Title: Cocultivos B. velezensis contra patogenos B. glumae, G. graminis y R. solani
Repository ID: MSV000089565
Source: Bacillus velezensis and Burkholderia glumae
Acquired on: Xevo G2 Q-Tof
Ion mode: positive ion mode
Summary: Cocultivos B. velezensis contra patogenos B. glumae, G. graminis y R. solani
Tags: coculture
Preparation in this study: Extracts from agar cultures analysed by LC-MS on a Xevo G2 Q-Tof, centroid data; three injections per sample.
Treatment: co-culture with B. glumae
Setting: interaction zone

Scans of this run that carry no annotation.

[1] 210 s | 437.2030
10-100%: 91.056, 437.203
0-10%: 95.084, 130.071, 190.087, 205.165, 211.890, 264.275, 303.125, 407.172

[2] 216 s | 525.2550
10-100%: 105.076, 407.229, 408.231
0-10%: 91.057, 117.074, 133.102, 217.125, 241.087, 242.097, 409.231

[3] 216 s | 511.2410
10-100%: 241.090, 407.228, 408.230
0-10%: 91.057, 105.074, 117.071, 129.072, 154.082, 217.126

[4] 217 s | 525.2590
10-100%: 105.076, 212.270, 217.126, 407.228, 408.224
0-10%: 91.057, 141.015, 243.104, 383.359, 409.233

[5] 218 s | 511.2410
10-100%: 241.094, 407.226, 408.225
0-10%: 105.073, 115.059, 117.072, 133.103, 143.092, 155.090, 217.129

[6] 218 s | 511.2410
10-100%: 91.059, 105.074, 131.089, 155.091, 165.077, 217.123, 241.094, 407.222, 408.233
0-10%: 128.069

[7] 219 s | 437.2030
10-100%: 137.110, 437.203
0-10%: 81.074, 97.981, 152.126, 154.079, 168.088, 181.086, 254.125, 303.121

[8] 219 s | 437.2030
10-100%: 166.162, 303.127, 437.204
0-10%: 144.099, 176.934, 214.165, 216.930, 248.130, 252.980, 314.202

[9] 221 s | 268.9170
10-100%: 91.055, 136.067, 165.073, 199.943
0-10%: 92.061, 115.062, 119.044, 129.080, 153.064, 168.073

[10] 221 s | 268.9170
10-100%: 91.057, 92.059, 136.064, 148.079, 211.148
0-10%: 72.046, 87.054, 107.066, 143.089, 184.105

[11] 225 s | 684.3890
10-100%: 184.117, 229.161, 281.171, 282.172, 309.162
0-10%: 185.126, 230.170, 428.241, 573.311, 573.357

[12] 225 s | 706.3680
10-100%: 450.222, 451.221, 496.229, 497.238, 593.285, 594.293, 706.377
0-10%: 349.156

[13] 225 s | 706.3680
10-100%: 349.158, 450.217, 496.229, 497.232, 593.284, 594.285, 706.366
0-10%: 451.218, 478.207, 593.664

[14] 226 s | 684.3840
10-100%: 184.118, 229.163, 281.171, 282.172, 309.165
0-10%: 70.070, 182.087, 185.118, 230.142, 456.233

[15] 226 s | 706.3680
10-100%: 349.157, 450.221, 496.233, 497.239, 593.287, 594.292, 706.367
0-10%: 303.147, 451.226, 592.295

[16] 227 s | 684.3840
10-100%: 184.116, 229.159, 281.171, 282.177, 428.241
0-10%: 70.067, 167.092, 185.124, 228.117, 309.166

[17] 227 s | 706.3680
10-100%: 349.164, 450.222, 496.223, 496.249, 592.292, 593.283, 594.285, 706.364
0-10%: 281.157, 497.227

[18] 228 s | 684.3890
10-100%: 184.119, 229.163, 281.173, 309.164
0-10%: 185.121, 282.174, 282.213, 302.149, 429.246, 591.387

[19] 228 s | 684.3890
10-100%: 114.091, 181.140, 184.116, 185.124, 271.249, 281.168, 282.172, 360.195
0-10%: 209.105, 271.170

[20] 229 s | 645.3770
10-100%: 70.069, 107.053, 170.101, 184.114, 229.160, 290.160, 389.232
0-10%: 291.165, 390.237, 435.344

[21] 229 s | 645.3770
10-100%: 70.069, 107.052, 121.065, 170.101, 184.117, 229.161, 290.160, 291.165, 389.228, 390.229

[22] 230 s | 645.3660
10-100%: 70.067, 107.053, 184.116, 185.122, 229.163, 290.160, 292.163, 389.227, 390.228, 484.726

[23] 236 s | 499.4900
10-100%: 88.079, 155.088, 171.081, 242.255
0-10%: 212.258, 213.242, 242.167, 243.259, 253.213, 325.879

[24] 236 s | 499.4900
10-100%: 88.080, 242.252, 243.255, 244.264
0-10%: 143.078, 212.233, 274.231, 409.140, 423.794, 442.244

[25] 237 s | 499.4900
10-100%: 88.078, 230.249, 242.252, 243.243, 246.935
0-10%: 117.088, 127.087, 241.154, 243.254, 425.810

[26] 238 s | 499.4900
10-100%: 74.055, 88.078, 123.087, 242.255
0-10%: 69.076, 70.067, 111.045, 274.277, 318.209, 407.777

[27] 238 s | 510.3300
10-100%: 114.096, 115.098, 299.268
0-10%: 72.087, 99.069, 109.106, 129.112, 176.941, 372.038, 457.808

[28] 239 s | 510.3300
10-100%: 114.095, 299.269, 300.263
0-10%: 115.096, 133.072, 224.152, 225.139, 413.812, 414.111

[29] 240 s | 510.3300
10-100%: 86.104, 114.096, 299.267
0-10%: 70.072, 95.062, 115.098, 124.121, 237.209, 300.274, 429.326

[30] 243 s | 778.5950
10-100%: 214.113, 232.124, 250.133, 274.136, 742.574, 760.588, 761.584, 778.598
0-10%: 130.090, 724.555

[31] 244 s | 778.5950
10-100%: 214.112, 232.123, 250.132, 274.134, 742.568, 760.581, 761.583, 778.592
0-10%: 292.143, 743.577

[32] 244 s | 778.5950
10-100%: 214.112, 232.123, 250.134, 274.137, 742.579, 760.587, 761.587, 778.594
0-10%: 196.102, 724.553

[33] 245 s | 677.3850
10-100%: 515.329, 516.332, 677.382
0-10%: 142.122, 277.105, 282.203, 370.901, 413.930, 517.339

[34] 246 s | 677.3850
10-100%: 515.327, 516.328, 677.385
0-10%: 347.103

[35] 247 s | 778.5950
10-100%: 214.115, 232.122, 250.134, 742.578, 760.585, 761.593, 778.597
0-10%: 150.096, 292.150, 743.588

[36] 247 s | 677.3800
10-100%: 515.332, 516.332, 677.386
0-10%: 71.076, 225.162, 254.125, 354.289, 369.112, 589.258, 605.681

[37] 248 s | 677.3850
10-100%: 515.329, 516.327, 677.380
0-10%: 172.126, 374.754, 416.405, 434.532, 445.889, 495.326, 559.319

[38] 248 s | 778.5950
10-100%: 142.093, 214.112, 232.126, 250.135, 274.132, 760.584, 761.591, 778.596
0-10%: 251.139, 292.149

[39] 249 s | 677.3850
10-100%: 281.095, 515.329, 516.333, 677.385
0-10%: 93.029, 450.371, 455.235, 483.236, 523.381, 599.740

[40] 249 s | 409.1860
10-100%: 151.964, 153.962, 194.011, 196.010, 212.022, 236.059, 238.057
0-10%: 169.976, 214.020, 254.071

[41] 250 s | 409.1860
10-100%: 151.964, 153.961, 194.011, 196.009, 212.022, 236.060, 238.058
0-10%: 103.959, 169.974, 254.071

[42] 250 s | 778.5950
10-100%: 136.075, 214.116, 232.129, 250.134, 416.395, 742.559, 760.573, 760.624, 761.570, 778.594

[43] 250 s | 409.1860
10-100%: 151.963, 153.961, 194.011, 196.008, 212.022, 236.059, 238.057
0-10%: 214.017, 237.058, 254.069

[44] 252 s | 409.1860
10-100%: 151.964, 153.962, 194.011, 196.010, 236.060, 238.056
0-10%: 212.022, 214.020, 237.063, 254.068

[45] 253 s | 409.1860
10-100%: 151.963, 153.962, 194.012, 196.010, 212.020, 236.059, 238.057, 254.071
0-10%: 195.015, 237.061

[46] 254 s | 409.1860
10-100%: 151.963, 153.962, 194.013, 196.010, 212.023, 236.061, 238.059, 256.067
0-10%: 237.061, 254.069

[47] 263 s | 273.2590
10-100%: 85.105, 151.963, 212.245, 230.254, 231.257, 255.258
0-10%: 57.075, 96.080, 165.928, 213.240

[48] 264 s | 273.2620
10-100%: 71.090, 107.064, 129.075, 151.963, 212.241, 230.252, 231.255, 255.249
0-10%: 164.133, 179.094

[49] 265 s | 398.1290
10-100%: 140.972, 169.983, 208.990, 209.994, 223.002, 231.068, 237.021, 239.232, 293.086, 294.098

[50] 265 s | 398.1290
10-100%: 153.958, 180.990, 208.987, 209.994, 210.975, 211.010, 223.007, 237.017, 251.039, 293.084

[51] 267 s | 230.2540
10-100%: 77.042, 95.053, 105.037, 108.025, 151.044, 152.046
0-10%: 106.042, 123.046, 140.066, 159.074

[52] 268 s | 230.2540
10-100%: 77.040, 95.054, 105.038, 108.025, 151.045, 152.048
0-10%: 65.040, 96.057, 128.063, 153.049

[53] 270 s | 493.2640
10-100%: 112.078, 140.108, 212.244, 217.125, 266.249, 284.270, 363.208, 381.253, 407.229, 408.246

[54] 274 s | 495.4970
10-100%: 266.256, 495.498
0-10%: 112.075, 127.091, 140.110, 184.075, 212.243, 267.259, 268.269, 284.263

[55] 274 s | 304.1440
10-100%: 87.027, 133.039, 156.086, 157.094, 170.101, 171.109, 172.115, 210.134
0-10%: 195.112, 196.111

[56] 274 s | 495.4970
10-100%: 184.076, 266.254, 495.498
0-10%: 83.089, 86.101, 95.084, 104.110, 112.081, 125.005, 236.247

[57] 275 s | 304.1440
10-100%: 156.084, 157.094, 170.102, 171.106, 172.117, 184.119, 196.116, 210.133
0-10%: 193.106, 194.098

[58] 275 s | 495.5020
10-100%: 104.111, 184.078, 266.255, 495.500
0-10%: 86.099, 96.084, 124.083, 125.003, 212.243, 284.261

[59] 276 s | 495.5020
10-100%: 104.111, 184.078, 495.499
0-10%: 86.099, 98.992, 125.007, 166.081, 212.241, 266.259, 284.264

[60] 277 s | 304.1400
10-100%: 87.031, 134.945, 156.086, 157.094, 170.101, 171.108, 172.116, 196.117, 209.878, 210.136
